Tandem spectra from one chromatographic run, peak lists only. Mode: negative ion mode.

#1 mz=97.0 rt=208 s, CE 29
1. 52.7/0.04
2. 96.8/1.00

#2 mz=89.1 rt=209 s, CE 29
1. 87.8/0.13
2. 88.7/1.00

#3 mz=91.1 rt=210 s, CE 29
1. 72.9/0.01
2. 90.7/1.00

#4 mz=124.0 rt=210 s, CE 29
1. 59.8/0.07
2. 61.8/1.00
3. 79.5/0.95
4. 90.8/0.05
5. 91.8/0.11
6. 92.9/0.05
7. 103.7/0.14
8. 104.9/0.42
9. 105.7/0.06
10. 123.9/0.69

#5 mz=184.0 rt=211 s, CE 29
1. 88.8/0.87
2. 120.9/0.21
3. 139.0/0.44
4. 140.0/0.36
5. 141.1/0.24
6. 145.8/0.29
7. 147.0/0.29
8. 155.1/0.36
9. 164.8/1.00
10. 166.0/0.93

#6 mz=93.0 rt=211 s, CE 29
1. 61.9/0.01
2. 92.8/1.00

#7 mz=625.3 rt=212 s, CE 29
1. 397.1/0.22
2. 415.2/0.06
3. 607.3/1.00

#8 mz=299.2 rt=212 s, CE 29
1. 143.0/0.27
2. 149.1/0.21
3. 181.0/0.30
4. 182.9/0.76
5. 193.0/0.16
6. 201.0/1.00
7. 210.9/0.15
8. 219.1/0.27
9. 263.1/0.56
10. 281.1/0.37

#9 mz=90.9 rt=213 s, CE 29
1. 70.9/0.01
2. 90.8/1.00

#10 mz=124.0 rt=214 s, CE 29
1. 59.8/0.06
2. 61.8/1.00
3. 79.6/0.97
4. 90.6/0.05
5. 91.9/0.08
6. 92.9/0.04
7. 103.9/0.08
8. 104.9/0.29
9. 123.8/0.60

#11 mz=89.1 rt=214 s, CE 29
1. 87.9/0.15
2. 88.8/1.00

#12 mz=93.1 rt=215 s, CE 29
1. 62.0/0.01
2. 72.0/0.01
3. 72.9/0.01
4. 92.8/1.00

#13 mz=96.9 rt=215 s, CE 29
1. 52.7/0.03
2. 96.6/1.00

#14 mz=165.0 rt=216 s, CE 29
1. 73.9/0.15
2. 101.9/0.23
3. 120.9/0.34
4. 132.8/0.28
5. 135.8/0.25
6. 136.9/0.78
7. 146.9/1.00
8. 148.1/0.27
9. 149.0/0.46
10. 165.1/0.37

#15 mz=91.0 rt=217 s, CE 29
1. 70.9/0.01
2. 90.7/1.00

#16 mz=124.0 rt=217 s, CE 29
1. 59.7/0.08
2. 60.7/0.09
3. 61.8/1.00
4. 79.6/0.95
5. 90.7/0.05
6. 92.8/0.07
7. 103.7/0.06
8. 104.8/0.27
9. 123.8/0.50

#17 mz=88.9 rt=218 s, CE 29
1. 87.9/0.17
2. 88.8/1.00

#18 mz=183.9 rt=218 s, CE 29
1. 88.8/0.59
2. 91.9/0.31
3. 120.8/0.50
4. 139.0/0.58
5. 141.0/0.28
6. 145.8/0.28
7. 147.0/0.28
8. 155.0/0.28
9. 164.9/0.83
10. 166.0/1.00

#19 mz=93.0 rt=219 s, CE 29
1. 74.9/0.01
2. 92.8/1.00

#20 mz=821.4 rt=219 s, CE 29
1. 666.4/0.04
2. 698.4/1.00
3. 789.4/0.12
4. 803.4/0.07

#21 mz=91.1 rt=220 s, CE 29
1. 89.9/0.13
2. 90.9/1.00

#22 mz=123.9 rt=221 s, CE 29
1. 59.8/0.07
2. 61.7/1.00
3. 79.2/0.19
4. 79.9/0.61
5. 91.7/0.08
6. 92.8/0.08
7. 103.7/0.07
8. 104.8/0.25
9. 123.8/0.58

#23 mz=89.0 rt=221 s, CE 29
1. 87.9/0.17
2. 88.7/1.00

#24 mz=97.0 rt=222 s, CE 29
1. 52.7/0.03
2. 96.8/1.00

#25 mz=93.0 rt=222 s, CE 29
1. 62.9/0.01
2. 92.8/1.00

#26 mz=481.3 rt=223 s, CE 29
1. 173.0/0.11
2. 307.1/0.10
3. 449.2/1.00
4. 450.2/0.24

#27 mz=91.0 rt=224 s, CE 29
1. 61.0/0.01
2. 75.9/0.01
3. 77.0/0.01
4. 90.8/1.00

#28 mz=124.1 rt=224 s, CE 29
1. 61.7/1.00
2. 79.5/0.85
3. 90.9/0.06
4. 91.9/0.08
5. 92.8/0.04
6. 103.9/0.11
7. 104.9/0.32
8. 106.0/0.10
9. 123.8/0.70

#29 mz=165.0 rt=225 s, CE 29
1. 74.9/0.13
2. 100.9/0.13
3. 101.9/0.19
4. 120.9/0.20
5. 132.9/0.29
6. 135.8/0.14
7. 136.9/0.62
8. 146.9/1.00
9. 148.9/0.38
10. 165.2/0.31

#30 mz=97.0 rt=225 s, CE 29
1. 52.6/0.04
2. 96.8/1.00

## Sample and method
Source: Nicotiana tabacum
Material: leaf
Method: LC-MS negative ion mode, Thermo LTQ
Strain: White Burley
Data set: M-CMV infected Nicotiana tabacum
Repository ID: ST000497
